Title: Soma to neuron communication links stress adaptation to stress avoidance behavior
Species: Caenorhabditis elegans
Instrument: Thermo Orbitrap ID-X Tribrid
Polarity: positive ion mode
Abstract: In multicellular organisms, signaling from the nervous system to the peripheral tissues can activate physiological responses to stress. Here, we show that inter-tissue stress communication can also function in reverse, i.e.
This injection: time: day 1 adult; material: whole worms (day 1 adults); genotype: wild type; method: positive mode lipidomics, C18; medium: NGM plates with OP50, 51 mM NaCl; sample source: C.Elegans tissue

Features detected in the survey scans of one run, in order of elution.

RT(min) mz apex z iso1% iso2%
20.37 480.396 2.5e5 - - -
20.39 934.841 1.1e6 1 77 17
20.39 1469.342 7.7e5 1 124 -
20.39 906.811 6.3e5 1 58 -
20.39 1443.325 5.6e5 1 87 -
20.39 765.578 4.0e5 - - -
20.39 962.873 3.8e5 1 59 -
20.39 263.269 1.9e5 - - -
20.42 797.662 3.4e5 1 81 -
20.42 488.322 2.0e5 - - -
20.42 480.317 1.6e5 - - -
20.44 675.665 2.1e6 1 53 -
20.44 720.722 2.1e6 1 64 -
20.44 1004.864 1.9e6 1 82 -
20.44 668.655 1.7e6 - - -
20.44 738.733 1.6e6 1 39 -
20.44 961.802 1.5e6 - - -
20.44 748.718 1.5e6 1 64 -
20.44 718.707 9.9e5 1 63 -
20.44 651.628 7.7e5 - - -
20.44 1002.848 7.5e5 1 100 -
20.44 873.694 5.8e5 1 62 -
20.44 733.719 4.1e5 - - -
20.44 416.301 3.0e5 - - -
20.44 394.280 2.1e5 - - -
20.44 436.290 2.0e5 - - -
20.47 493.408 7.5e5 - - -
20.47 746.702 6.3e5 1 45 -
20.47 1003.909 2.2e5 - - -
20.47 502.317 1.6e5 - - -
20.49 974.817 1.3e6 1 77 -
20.49 810.746 1.0e6 - - -
20.49 1016.864 9.8e5 1 67 -
20.49 986.817 8.4e5 1 71 -
20.49 887.709 5.4e5 1 49 -
20.49 922.841 3.8e5 - - -
20.49 921.831 2.9e5 - - -
20.49 899.710 2.1e5 - - -
20.49 1002.904 2.0e5 - - -
20.52 752.749 1.4e6 1 45 10
20.52 734.739 1.2e6 - - -
20.52 735.742 9.7e5 - - -
20.52 1030.878 5.9e5 - - -
20.52 483.408 1.9e5 - - -
20.54 682.671 9.6e5 - - -
20.54 732.723 7.2e5 - - -
20.54 665.644 6.5e5 - - -
20.54 849.694 3.3e5 - - -
20.54 823.679 3.3e5 - - -
20.57 400.269 3.1e5 - - -
20.57 444.332 2.4e5 - - -
20.57 557.445 1.5e5 - - -
20.60 438.379 4.3e5 1 29 -
20.60 920.827 3.2e5 - - -
20.60 811.679 3.0e5 - - -
20.60 901.725 2.2e5 - - -
20.62 666.639 6.4e5 - - -
20.62 913.724 4.5e5 - - -
20.62 812.682 2.5e5 - - -
20.62 837.694 2.4e5 - - -
20.62 290.160 1.6e5 - - -
20.65 734.702 1.7e6 1 50 -
20.65 749.713 6.4e5 - - -
20.65 875.710 2.7e5 - - -
20.65 863.709 2.7e5 - - -
20.67 1018.879 1.1e6 1 73 -
20.67 976.831 4.9e5 - - -
20.70 680.655 1.0e6 1 46 -
20.70 826.697 4.4e5 - - -
20.70 825.694 4.2e5 - - -
20.70 284.295 1.6e5 - - -
20.70 716.551 1.5e5 - - -
20.72 750.733 1.2e6 1 66 -
20.72 748.718 8.2e5 - - -
20.75 790.801 8.5e5 - - -
20.75 804.816 6.9e5 - - -
20.75 720.723 6.7e5 1 44 -
20.75 851.710 4.9e5 1 38 -
20.75 696.686 4.9e5 - - -
20.77 615.487 1.9e5 - - -
20.80 1008.893 1.1e6 - - -
20.83 877.724 4.5e5 1 49 -
20.85 964.832 1.7e6 1 60 -
20.85 962.816 1.7e6 1 65 -
20.85 1020.895 1.1e6 1 76 -
20.85 563.503 2.0e5 - - -
20.88 839.710 5.2e5 1 50 -
20.88 682.671 4.2e5 - - -
20.88 549.488 3.6e5 - - -
20.88 450.306 1.9e5 - - -
20.88 990.847 1.9e5 - - -
20.90 694.670 8.1e5 - - -
20.90 695.674 6.0e5 - - -
20.93 996.895 2.1e6 1 69 -
20.93 881.834 1.3e6 1 23 -
20.93 895.850 9.1e5 - - -
20.93 736.718 5.0e5 1 71 -
20.93 853.725 4.0e5 1 60 -
20.93 820.810 2.5e5 - - -
20.95 900.877 1.1e6 - - -
20.95 914.895 8.6e5 - - -
20.95 858.832 6.6e5 - - -
20.95 1009.897 5.8e5 - - -
20.98 708.686 2.2e6 - - -
20.98 778.765 5.3e5 - - -
20.98 861.719 5.1e5 - - -
20.98 865.726 4.3e5 1 63 -
20.98 575.503 4.1e5 - - -
20.98 792.780 3.7e5 - - -
20.98 1022.906 3.2e5 - - -
20.98 843.746 2.3e5 - - -
21.03 879.741 3.6e5 1 85 -
21.03 589.519 1.7e5 - - -
21.08 893.756 3.6e5 - - -
21.11 867.742 3.8e5 1 67 -
21.13 1010.911 9.4e5 1 62 -
21.13 968.864 9.1e5 - - -
21.13 1024.926 8.0e5 1 45 -
21.13 967.852 6.8e5 - - -
21.13 1023.913 2.5e5 - - -
21.13 577.519 2.3e5 - - -
21.16 909.867 9.1e5 1 25 -
21.16 881.757 4.4e5 - - -
21.23 907.771 4.1e5 1 78 -
21.23 896.805 4.0e5 1 55 -
21.23 688.520 2.1e5 - - -
21.26 1012.926 2.1e6 1 64 -
21.26 916.772 6.7e5 1 58 -
21.26 910.821 5.8e5 1 71 -
21.26 266.244 2.2e5 - - -
21.26 884.807 2.1e5 - - -
21.26 922.791 2.0e5 - - -
21.26 502.316 2.0e5 - - -
21.28 966.848 1.0e6 1 89 -
21.28 923.883 9.4e5 1 24 -
21.28 1026.942 8.4e5 - - -
21.28 895.773 3.9e5 1 71 -
21.28 917.896 3.8e5 - - -
21.28 1038.941 2.5e5 1 95 -
21.28 672.526 2.2e5 - - -
21.31 937.898 7.9e5 1 27 -
21.34 980.863 1.1e6 1 66 -
21.34 846.791 2.9e5 1 47 -
21.34 329.247 1.9e5 - - -
21.34 603.535 1.5e5 - - -
21.36 968.864 1.3e6 1 69 -
21.36 872.807 1.3e6 1 64 -
21.36 898.822 9.0e5 1 50 -
21.36 921.788 3.5e5 - - -
21.36 909.789 2.8e5 1 87 -
21.36 822.791 1.6e5 1 73 -
21.39 886.823 1.0e6 1 62 -
21.39 912.838 5.8e5 1 63 -
21.39 935.804 3.9e5 - - -
21.39 970.913 2.5e5 1 72 -
21.39 702.536 2.4e5 1 56 -
21.39 924.837 2.3e5 1 80 -
21.41 982.879 1.2e6 1 61 -
21.41 848.807 1.1e6 1 59 -
21.41 1040.957 8.2e5 1 65 -
21.41 834.790 5.0e5 1 50 -
21.41 438.379 3.9e5 1 32 -
21.41 496.421 3.9e5 - - -
21.41 424.363 2.5e5 - - -
21.41 746.563 1.7e5 - - -
21.44 1052.957 2.5e5 1 34 -
21.46 836.806 1.5e6 1 49 13
21.46 860.806 1.3e6 1 58 -
21.46 994.880 1.0e6 1 79 -
21.46 951.912 7.4e5 1 40 -
21.46 556.442 3.9e5 - - -
21.46 385.346 3.2e5 - - -
21.46 984.931 2.7e5 1 66 -
21.49 881.836 2.1e6 1 35 7
21.49 958.915 1.3e6 1 85 -
21.49 965.926 5.6e5 1 41 -
21.49 923.802 2.6e5 1 66 -
21.49 315.231 1.7e5 - - -
21.51 914.853 2.1e6 1 65 -
21.51 972.931 1.4e6 1 67 -
21.51 926.853 4.9e5 1 73 -
21.51 1008.894 4.3e5 1 62 -
21.51 1054.973 4.0e5 1 73 -
21.51 540.447 3.9e5 - - -
21.51 921.901 3.8e5 - - -
21.51 940.869 2.6e5 1 53 -
21.51 998.946 2.3e5 1 59 -
21.51 949.820 1.8e5 - - -
21.54 1042.973 2.1e6 1 64 -
21.54 928.869 1.0e6 1 70 -
21.54 996.895 9.4e5 1 71 -
21.54 1010.911 4.6e5 1 87 -
21.54 963.836 1.5e5 - - -
21.56 986.947 6.4e5 1 74 -
21.56 577.555 3.4e5 - - -
21.56 937.819 3.3e5 1 60 -
21.56 859.812 2.8e5 - - -
21.56 1068.988 1.7e5 1 81 -
21.59 895.852 1.7e6 1 31 -
21.59 570.458 6.7e5 1 39 -
21.59 591.571 3.7e5 1 55 -
21.59 628.499 3.0e5 - - -
21.61 975.950 9.7e5 - - -
21.61 1056.989 8.1e5 1 66 -
21.61 1022.910 6.1e5 1 76 -
21.61 512.416 4.5e5 1 37 -
21.61 951.835 3.7e5 1 72 -
21.61 659.513 1.7e5 - - -
21.61 432.332 1.5e5 - - -
21.64 998.911 1.8e6 1 67 -
21.64 764.574 6.4e5 1 50 -
21.64 1036.926 5.9e5 1 79 -
21.64 935.917 4.9e5 - - -
21.64 910.871 3.5e5 1 30 -
21.64 383.331 2.1e5 - - -
21.67 1005.959 1.8e6 1 40 10
21.67 944.900 9.6e5 1 62 -
21.67 526.431 7.0e5 1 30 -
21.67 942.885 6.6e5 1 78 -
21.67 482.405 6.5e5 - - -
21.67 750.558 5.5e5 1 57 -
21.67 1000.963 4.1e5 1 93 -
21.67 949.934 3.7e5 1 46 -
21.67 468.389 3.5e5 - - -
21.67 584.473 3.2e5 1 44 -
21.67 644.494 2.6e5 1 41 -
21.67 963.948 2.3e5 - - -
21.67 956.900 2.2e5 1 91 -
21.67 393.291 2.1e5 - - -
21.69 879.857 1.9e6 1 27 7
21.69 1019.975 1.2e6 1 40 10
21.69 1024.925 4.9e5 1 87 -
21.69 460.363 4.2e5 - - -
21.69 257.168 2.7e5 - - -
21.69 1071.005 2.6e5 1 61 -
21.69 939.835 2.3e5 1 90 -
21.72 930.884 2.2e6 1 68 -
21.72 974.946 1.3e6 - - -
21.72 1012.926 8.4e5 1 75 -
21.72 1038.940 3.5e5 1 82 -
21.72 965.851 3.4e5 1 72 -
21.74 988.962 8.8e5 1 76 -
21.74 614.484 4.6e5 1 42 -
21.74 256.263 3.9e5 - - -
21.74 877.805 3.4e5 - - -
21.74 924.884 2.4e5 - - -
21.74 909.825 2.3e5 1 68 -
21.74 1481.271 1.7e5 1 97 88
21.74 886.786 1.5e5 - - -
21.77 1044.989 1.8e6 1 84 33
21.77 977.929 1.7e6 - - -
21.77 951.907 4.7e5 1 28 -
21.77 1033.990 4.3e5 1 39 13
21.77 1050.942 4.1e5 1 73 -
21.77 600.468 3.3e5 - - -
21.77 494.412 2.0e5 - - -
21.77 834.828 1.5e5 - - -
21.79 1059.005 1.0e6 1 72 30
21.79 1026.942 6.2e5 1 71 -
21.79 464.373 5.1e5 - - -
21.79 979.866 3.8e5 1 63 -
21.79 1064.957 3.5e5 1 73 -
21.79 658.510 3.4e5 - - -
21.79 1495.286 1.8e5 1 95 65
21.82 392.288 1.5e6 - - -
21.82 920.896 9.0e5 1 53 15
21.82 946.915 5.6e5 1 70 -
21.82 1085.021 1.7e5 1 70 -
21.84 1014.942 1.9e6 1 79 -
21.84 991.945 1.5e6 - - -
21.84 1263.187 1.1e6 1 89 50
21.84 1040.957 4.4e5 1 71 -
21.84 1048.006 3.1e5 1 34 -
21.84 1052.955 2.7e5 1 66 -
21.84 1054.973 2.7e5 1 77 -
21.87 967.866 1.9e5 1 74 -
21.87 1066.972 1.7e5 1 62 -
21.89 993.882 2.2e5 1 68 -
21.89 465.377 1.7e5 - - -
21.89 280.162 1.5e5 - - -
21.92 1073.021 4.4e5 1 74 -
21.92 960.931 1.8e5 - - -
21.94 1028.958 1.3e6 1 78 -
21.94 1239.099 2.8e5 1 97 -
21.94 1007.898 2.1e5 1 75 -
21.97 1253.115 3.8e5 1 100 42
21.97 1056.989 3.7e5 1 82 -
21.97 1087.037 2.8e5 1 87 33
22.00 1042.974 9.6e5 1 79 -
22.00 920.900 3.3e5 1 73 -
22.00 1267.130 2.9e5 1 95 54
22.00 1071.005 2.3e5 - - -
22.00 1021.913 1.6e5 1 67 -
22.02 288.253 7.4e5 - - -
22.05 1005.961 9.2e5 1 42 -
22.05 263.269 2.9e5 - - -
22.05 284.295 2.4e5 - - -
22.05 1331.250 2.3e5 1 106 -
22.05 1241.109 1.8e5 1 89 -
22.10 934.916 1.5e5 1 73 -
22.12 1030.974 2.1e6 1 77 -
22.12 1035.929 1.7e5 1 61 30
22.14 1060.008 5.2e5 - - -
22.14 1281.146 2.5e5 1 90 45
22.16 1044.989 1.3e6 1 77 -
22.16 279.159 8.2e5 - - -
22.16 1073.021 4.6e5 1 73 31
22.16 1072.006 2.1e5 - - -
22.18 948.932 2.3e5 1 64 25
22.43 1191.084 1.5e5 1 82 33
24.58 437.345 6.6e5 - - -
25.39 450.358 1.8e5 - - -
25.69 310.235 1.8e5 - - -
25.79 449.337 5.5e5 - - -
25.93 414.270 4.0e5 - - -
25.93 450.341 1.7e5 - - -
26.08 413.266 1.4e6 - - -
26.35 281.952 3.6e5 - - -
26.35 597.011 2.6e5 - - -
26.35 363.955 2.4e5 - - -
26.38 433.005 2.0e6 1 12 -
26.38 351.001 1.3e6 - - -
26.38 515.008 1.2e6 - - -
26.38 280.954 5.7e5 - - -
26.38 362.957 4.9e5 - - -
26.38 556.996 4.8e5 - - -
26.38 271.973 3.8e5 - - -
26.38 638.999 3.2e5 - - -
26.38 340.234 2.9e5 - - -
26.38 296.208 2.8e5 - - -
26.38 284.972 2.7e5 - - -
26.38 344.985 2.4e5 - - -
26.38 282.950 2.3e5 - - -
26.38 262.982 2.1e5 - - -
26.38 364.953 2.0e5 - - -
26.38 284.993 1.9e5 - - -
26.38 444.960 1.6e5 - - -
26.38 255.182 1.6e5 - - -
26.53 267.120 1.6e5 - - -
26.61 271.115 1.8e5 - - -
